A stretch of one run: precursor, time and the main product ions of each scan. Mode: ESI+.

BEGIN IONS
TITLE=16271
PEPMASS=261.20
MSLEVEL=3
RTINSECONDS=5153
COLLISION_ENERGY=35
95.023 23
133.076 34
135.026 88
144.899 23
149.055 57
161.006 57
163.116 24
173.243 87
177.271 26
186.879 88
243.282 999
END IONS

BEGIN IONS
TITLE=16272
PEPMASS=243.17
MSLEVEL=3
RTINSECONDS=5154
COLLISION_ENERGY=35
82.996 23
109.204 41
120.880 400
122.972 110
131.010 333
133.081 138
135.049 165
144.974 129
147.136 138
149.126 221
159.219 619
161.062 252
162.629 117
173.128 506
187.162 999
201.164 541
215.028 304
END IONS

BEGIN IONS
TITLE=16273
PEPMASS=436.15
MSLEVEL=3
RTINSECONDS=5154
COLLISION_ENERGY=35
155.044 22
235.935 70
282.505 299
288.353 117
323.195 35
338.281 44
389.516 41
393.195 999
417.099 54
418.298 39
END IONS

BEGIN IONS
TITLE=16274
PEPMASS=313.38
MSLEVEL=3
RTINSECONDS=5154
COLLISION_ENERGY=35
94.984 259
97.014 224
99.156 77
109.036 433
111.091 72
112.367 105
122.903 164
131.063 62
135.266 57
136.744 81
139.051 248
150.980 91
165.055 163
169.026 130
201.151 76
221.462 35
236.995 210
239.061 107
257.135 999
END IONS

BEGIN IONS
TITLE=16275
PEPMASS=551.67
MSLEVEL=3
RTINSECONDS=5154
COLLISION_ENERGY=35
210.551 111
239.112 999
249.264 93
252.984 143
267.209 127
323.188 150
END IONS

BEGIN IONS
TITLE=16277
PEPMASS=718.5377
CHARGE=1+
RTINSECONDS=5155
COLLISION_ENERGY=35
577.525 999
578.507 615
END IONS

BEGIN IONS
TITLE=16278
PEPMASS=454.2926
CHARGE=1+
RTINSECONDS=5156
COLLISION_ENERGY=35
313.298 440
393.187 55
436.183 999
END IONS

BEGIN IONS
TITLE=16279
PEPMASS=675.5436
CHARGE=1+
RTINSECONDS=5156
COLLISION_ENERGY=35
297.261 137
465.211 624
500.483 211
593.386 999
657.676 688
666.334 270
END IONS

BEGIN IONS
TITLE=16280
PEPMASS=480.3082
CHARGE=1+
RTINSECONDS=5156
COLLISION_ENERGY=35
339.299 999
462.243 73
END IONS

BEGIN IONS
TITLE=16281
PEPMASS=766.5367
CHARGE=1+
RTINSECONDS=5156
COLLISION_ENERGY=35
341.399 56
625.548 999
723.464 31
748.448 21
END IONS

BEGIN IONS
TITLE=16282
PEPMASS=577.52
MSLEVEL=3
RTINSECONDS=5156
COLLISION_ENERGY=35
172.992 52
175.956 52
179.117 144
219.362 458
221.071 41
237.371 399
238.789 445
247.388 191
265.270 999
267.218 33
285.516 232
293.855 161
302.961 48
313.558 44
319.237 99
325.442 37
340.910 80
503.591 101
575.809 56
END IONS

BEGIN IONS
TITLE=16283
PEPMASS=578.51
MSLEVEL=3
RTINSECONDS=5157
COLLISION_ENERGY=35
181.072 110
216.199 178
218.647 99
228.776 33
237.003 225
238.152 82
239.395 244
247.340 66
248.168 105
249.246 51
265.273 999
266.319 34
267.391 37
295.424 157
305.432 102
310.427 85
313.178 144
321.509 345
339.100 60
504.446 31
553.930 54
END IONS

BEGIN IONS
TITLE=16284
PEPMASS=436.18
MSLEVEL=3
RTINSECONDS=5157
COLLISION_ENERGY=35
271.324 44
278.718 28
282.465 31
393.096 999
418.366 22
END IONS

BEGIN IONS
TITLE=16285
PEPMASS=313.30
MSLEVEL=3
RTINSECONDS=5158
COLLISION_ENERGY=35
92.872 137
95.109 416
103.173 668
108.717 240
117.081 367
123.153 469
150.765 240
177.318 357
209.359 152
233.457 181
237.257 126
238.610 591
239.324 362
257.259 999
295.571 737
306.967 219
END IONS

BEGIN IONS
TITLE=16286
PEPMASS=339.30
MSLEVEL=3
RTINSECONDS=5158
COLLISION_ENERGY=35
108.976 209
110.983 265
120.743 177
123.117 128
125.149 144
134.946 518
149.113 115
153.150 165
163.077 194
164.903 31
177.313 76
195.044 90
205.079 236
209.551 72
247.137 999
265.084 199
265.844 55
321.548 215
END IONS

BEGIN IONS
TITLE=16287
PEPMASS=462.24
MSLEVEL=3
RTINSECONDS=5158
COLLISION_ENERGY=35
265.292 77
308.813 124
349.003 114
419.063 999
END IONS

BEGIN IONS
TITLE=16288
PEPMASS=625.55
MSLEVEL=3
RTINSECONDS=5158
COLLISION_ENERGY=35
269.301 92
293.412 82
340.990 286
341.615 999
369.369 58
END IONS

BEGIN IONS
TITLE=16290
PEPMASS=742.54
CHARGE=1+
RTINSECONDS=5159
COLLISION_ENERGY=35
601.582 999
END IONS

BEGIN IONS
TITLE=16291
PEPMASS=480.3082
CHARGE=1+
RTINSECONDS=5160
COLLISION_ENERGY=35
339.322 999
462.284 69
END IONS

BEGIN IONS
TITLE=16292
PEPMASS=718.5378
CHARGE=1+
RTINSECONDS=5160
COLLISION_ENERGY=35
577.531 999
578.591 946
END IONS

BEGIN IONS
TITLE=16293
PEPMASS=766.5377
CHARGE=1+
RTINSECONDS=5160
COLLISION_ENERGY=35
492.422 23
625.489 999
723.534 71
748.272 22
END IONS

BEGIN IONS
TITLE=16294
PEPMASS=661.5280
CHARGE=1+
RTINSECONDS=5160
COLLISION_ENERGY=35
183.846 71
257.984 193
349.377 240
405.208 89
461.950 176
499.132 399
517.249 257
545.234 77
571.036 323
578.928 105
615.234 111
643.268 999
644.334 91
645.584 218
END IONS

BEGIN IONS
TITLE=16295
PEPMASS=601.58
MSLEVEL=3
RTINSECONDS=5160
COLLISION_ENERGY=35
186.961 169
195.193 90
223.115 119
243.342 279
257.320 69
263.218 363
265.267 999
303.343 71
313.296 151
319.192 128
321.451 109
335.451 86
339.203 141
341.320 72
351.415 116
409.489 86
429.572 90
443.560 97
453.778 208
509.746 203
527.125 75
527.726 608
END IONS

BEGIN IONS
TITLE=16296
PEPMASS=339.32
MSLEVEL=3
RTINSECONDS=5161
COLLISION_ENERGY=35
93.952 58
106.978 276
109.090 169
111.006 88
114.990 57
120.972 311
123.114 112
124.939 96
135.098 512
137.006 61
139.122 70
149.123 377
151.086 151
153.153 59
163.156 256
165.112 174
177.270 60
191.066 114
194.967 82
223.190 66
247.279 999
265.310 934
END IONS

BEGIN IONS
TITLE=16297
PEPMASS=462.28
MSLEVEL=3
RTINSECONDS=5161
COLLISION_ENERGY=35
244.985 42
265.137 296
273.601 151
308.493 137
418.948 999
END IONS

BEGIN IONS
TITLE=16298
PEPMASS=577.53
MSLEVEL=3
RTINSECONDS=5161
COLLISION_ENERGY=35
205.367 278
247.290 999
265.298 773
285.396 180
295.531 304
END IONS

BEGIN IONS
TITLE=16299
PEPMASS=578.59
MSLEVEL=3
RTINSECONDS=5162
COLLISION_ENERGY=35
237.370 565
239.288 371
247.069 576
265.359 999
266.295 296
268.330 145
294.526 362
340.929 145
515.169 235
END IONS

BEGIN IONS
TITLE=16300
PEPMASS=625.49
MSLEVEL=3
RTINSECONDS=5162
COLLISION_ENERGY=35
313.370 24
339.593 59
341.306 999
END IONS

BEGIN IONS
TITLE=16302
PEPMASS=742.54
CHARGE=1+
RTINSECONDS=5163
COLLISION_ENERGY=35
601.497 999
END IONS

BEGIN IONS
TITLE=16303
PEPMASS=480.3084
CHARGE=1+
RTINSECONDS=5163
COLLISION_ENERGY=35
339.378 999
462.291 60
END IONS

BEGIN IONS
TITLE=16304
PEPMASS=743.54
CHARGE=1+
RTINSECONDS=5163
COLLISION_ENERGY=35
601.697 135
602.627 999
END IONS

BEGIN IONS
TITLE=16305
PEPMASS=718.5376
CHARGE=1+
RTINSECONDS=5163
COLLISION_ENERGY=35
577.528 999
578.534 675
END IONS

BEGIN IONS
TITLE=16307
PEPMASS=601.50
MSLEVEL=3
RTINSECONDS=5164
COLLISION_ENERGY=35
179.229 178
189.289 452
195.039 888
198.946 245
205.225 196
244.896 404
263.312 564
265.380 999
273.222 410
275.585 524
334.682 451
341.297 917
383.470 417
509.569 916
END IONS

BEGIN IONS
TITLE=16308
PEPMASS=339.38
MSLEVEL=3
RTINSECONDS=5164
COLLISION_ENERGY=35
107.065 102
109.025 236
110.932 78
114.971 84
121.054 92
123.114 66
125.039 43
134.972 496
137.054 54
139.239 44
149.158 449
151.155 69
163.032 225
165.185 53
177.171 120
181.138 49
191.187 199
195.175 90
205.254 111
247.287 853
265.314 999
321.436 63
END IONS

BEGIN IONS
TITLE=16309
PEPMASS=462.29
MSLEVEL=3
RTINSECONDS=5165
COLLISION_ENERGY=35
160.372 220
174.854 271
418.838 999
419.452 156
426.116 194
END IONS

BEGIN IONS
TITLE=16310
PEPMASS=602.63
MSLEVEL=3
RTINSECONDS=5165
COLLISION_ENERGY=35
263.295 245
265.222 503
266.243 797
322.583 161
370.113 999
END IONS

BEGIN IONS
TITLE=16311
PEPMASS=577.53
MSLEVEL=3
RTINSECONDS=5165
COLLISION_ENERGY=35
163.267 209
179.183 248
219.080 165
237.481 561
239.147 172
247.253 164
265.595 684
267.254 148
313.284 69
333.677 182
467.826 86
503.519 999
521.554 234
END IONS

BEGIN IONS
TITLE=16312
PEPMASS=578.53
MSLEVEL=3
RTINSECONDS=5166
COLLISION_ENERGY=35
223.005 244
237.263 999
240.150 525
247.140 330
248.445 238
265.396 505
266.370 480
267.876 137
337.477 214
340.726 211
504.602 257
END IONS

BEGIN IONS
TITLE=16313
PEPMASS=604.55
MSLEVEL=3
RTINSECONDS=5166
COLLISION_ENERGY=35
217.306 83
247.235 433
248.123 543
265.342 999
266.330 618
267.278 160
321.464 884
328.141 97
339.409 99
340.551 817
342.842 115
402.755 615
530.545 119
END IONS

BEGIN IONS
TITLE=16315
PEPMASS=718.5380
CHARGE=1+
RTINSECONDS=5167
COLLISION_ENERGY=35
576.779 164
577.576 999
END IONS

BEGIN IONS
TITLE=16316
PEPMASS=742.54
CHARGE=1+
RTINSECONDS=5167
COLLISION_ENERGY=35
577.440 26
601.572 999
END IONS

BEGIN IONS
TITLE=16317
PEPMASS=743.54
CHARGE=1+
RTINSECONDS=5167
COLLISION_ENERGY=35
602.085 515
602.750 999
END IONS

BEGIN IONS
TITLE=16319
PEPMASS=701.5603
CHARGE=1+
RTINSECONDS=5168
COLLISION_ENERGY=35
337.224 104
362.383 86
364.304 999
365.271 287
575.847 21
586.984 23
663.018 36
683.274 125
683.980 50
END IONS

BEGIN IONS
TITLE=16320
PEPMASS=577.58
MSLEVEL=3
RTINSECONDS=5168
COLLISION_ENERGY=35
193.364 142
216.309 63
218.217 48
219.432 250
237.288 999
239.105 507
247.336 316
265.287 439
267.334 248
283.052 121
314.856 276
321.548 87
323.545 56
340.457 279
341.499 96
503.662 235
END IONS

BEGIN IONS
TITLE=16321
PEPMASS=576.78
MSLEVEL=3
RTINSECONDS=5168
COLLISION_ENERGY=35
219.075 104
237.416 570
238.947 999
247.197 91
265.393 404
267.236 269
293.246 278
321.333 50
323.303 91
347.214 236
503.553 209
END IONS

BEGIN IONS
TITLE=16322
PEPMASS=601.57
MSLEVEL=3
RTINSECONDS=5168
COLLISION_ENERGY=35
175.163 130
176.807 267
193.203 312
221.378 158
243.159 100
245.288 86
247.442 96
261.266 91
263.343 462
265.271 999
291.465 164
311.547 130
319.416 345
321.223 232
323.678 70
337.387 71
341.519 226
377.525 180
409.566 186
477.573 96
491.676 163
527.823 600
END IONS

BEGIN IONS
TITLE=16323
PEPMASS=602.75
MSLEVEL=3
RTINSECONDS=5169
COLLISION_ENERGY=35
175.114 140
176.371 134
192.017 188
214.044 77
243.661 123
245.564 305
246.347 390
250.377 127
262.468 396
263.293 409
264.268 124
265.281 336
301.247 118
320.350 131
321.364 305
340.277 67
342.805 134
346.308 288
510.599 317
527.607 211
528.631 999
546.945 185
END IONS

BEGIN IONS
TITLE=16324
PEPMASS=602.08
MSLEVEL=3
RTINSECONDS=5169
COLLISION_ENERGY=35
183.481 379
199.477 161
237.106 638
242.989 292
245.339 200
247.328 432
256.381 349
259.556 601
262.470 122
263.129 999
264.306 425
265.323 961
266.394 586
318.143 238
319.507 174
320.456 212
337.438 417
355.219 133
442.626 502
513.528 213
545.403 303
END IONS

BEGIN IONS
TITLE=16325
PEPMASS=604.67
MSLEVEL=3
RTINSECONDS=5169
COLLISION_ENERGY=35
247.066 358
248.333 324
255.276 439
265.205 531
266.221 999
319.504 185
322.400 39
324.745 75
339.273 53
340.434 289
386.471 52
400.082 227
529.734 48
530.341 151
531.033 62
548.025 142
END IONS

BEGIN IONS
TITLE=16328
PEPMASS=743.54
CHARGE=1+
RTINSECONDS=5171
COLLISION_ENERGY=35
601.889 177
602.660 999
END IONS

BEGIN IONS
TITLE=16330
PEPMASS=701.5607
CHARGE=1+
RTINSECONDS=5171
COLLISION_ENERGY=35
226.240 41
226.958 55
272.253 62
317.285 22
337.381 181
338.374 385
339.282 156
345.333 69
364.325 999
456.329 24
478.316 96
517.118 26
521.504 40
566.117 82
575.326 319
576.161 159
621.534 46
665.558 111
682.565 339
683.527 994
684.247 67
END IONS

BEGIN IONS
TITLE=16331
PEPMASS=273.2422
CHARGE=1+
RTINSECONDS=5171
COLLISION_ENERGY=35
129.048 30
193.011 38
197.193 57
226.916 131
228.136 38
255.168 999
END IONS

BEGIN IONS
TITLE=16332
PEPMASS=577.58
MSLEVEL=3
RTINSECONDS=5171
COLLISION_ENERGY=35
217.072 56
236.979 528
238.310 94
239.157 81
247.349 69
249.098 60
258.112 101
263.433 77
265.349 999
267.343 359
297.616 87
313.349 98
314.274 98
320.432 57
321.425 554
325.556 55
337.720 79
340.607 138
341.635 66
493.389 88
503.831 478
559.970 124
END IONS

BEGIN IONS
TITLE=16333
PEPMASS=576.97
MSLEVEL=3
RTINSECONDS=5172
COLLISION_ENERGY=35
194.237 126
209.019 59
217.138 43
223.185 116
237.156 269
238.545 136
239.297 282
247.323 178
257.168 87
265.352 999
266.544 64
267.208 146
292.877 84
297.362 78
321.328 158
339.362 60
484.718 83
503.496 272
END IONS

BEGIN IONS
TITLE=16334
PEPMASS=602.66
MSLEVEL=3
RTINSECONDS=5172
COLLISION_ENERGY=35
189.270 604
265.457 470
266.265 675
320.418 646
341.449 381
492.932 999
END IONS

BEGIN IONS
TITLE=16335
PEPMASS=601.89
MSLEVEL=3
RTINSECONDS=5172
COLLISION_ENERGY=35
241.400 811
247.025 539
265.185 245
302.196 462
319.402 999
548.758 321
END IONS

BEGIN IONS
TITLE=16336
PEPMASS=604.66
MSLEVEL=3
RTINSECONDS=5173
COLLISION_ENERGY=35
187.329 29
219.189 40
247.522 73
248.439 66
265.454 240
266.239 999
322.388 181
337.573 205
339.147 170
340.411 440
390.882 89
530.419 230
END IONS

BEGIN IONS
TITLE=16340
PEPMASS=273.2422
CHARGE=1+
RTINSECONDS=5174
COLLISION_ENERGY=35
157.134 90
199.188 65
255.308 999
256.193 149
END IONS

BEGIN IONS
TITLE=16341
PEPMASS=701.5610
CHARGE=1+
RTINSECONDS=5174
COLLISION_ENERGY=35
312.817 36
337.289 73
338.345 108
353.246 45
362.033 34
364.368 999
365.350 257
467.507 43
576.524 187
582.564 20
624.415 94
626.563 37
638.195 55
644.202 39
650.675 28
666.211 21
682.640 209
683.366 44
684.517 39
END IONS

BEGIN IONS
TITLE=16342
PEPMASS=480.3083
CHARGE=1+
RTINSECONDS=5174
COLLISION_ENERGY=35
339.406 259
340.342 999
463.312 72
END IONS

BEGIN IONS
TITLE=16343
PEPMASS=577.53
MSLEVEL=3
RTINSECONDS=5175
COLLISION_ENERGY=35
156.951 48
165.305 174
177.058 191
191.266 97
195.327 213
219.218 210
239.246 589
245.181 111
247.310 213
264.179 76
265.258 999
267.214 224
293.485 127
321.262 336
325.696 283
419.604 142
503.750 421
END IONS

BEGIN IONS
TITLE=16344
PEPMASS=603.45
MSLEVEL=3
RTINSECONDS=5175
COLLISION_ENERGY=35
195.335 37
247.336 49
265.309 999
307.264 112
308.411 43
323.347 115
339.457 574
367.483 80
529.461 73
547.705 102
END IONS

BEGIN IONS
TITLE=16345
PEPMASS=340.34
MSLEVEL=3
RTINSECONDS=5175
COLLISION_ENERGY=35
106.981 85
110.012 83
112.005 113
121.035 297
122.124 257
123.152 156
124.444 152
135.156 188
136.153 248
150.102 125
151.936 320
153.876 83
163.176 222
164.297 99
166.147 198
176.979 88
178.118 150
247.177 111
248.215 999
265.320 115
266.267 725
322.211 142
END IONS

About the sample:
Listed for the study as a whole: food metagenome, blank sample
Instrument: LTQ-FT (Thermo Fisher Scientific)
This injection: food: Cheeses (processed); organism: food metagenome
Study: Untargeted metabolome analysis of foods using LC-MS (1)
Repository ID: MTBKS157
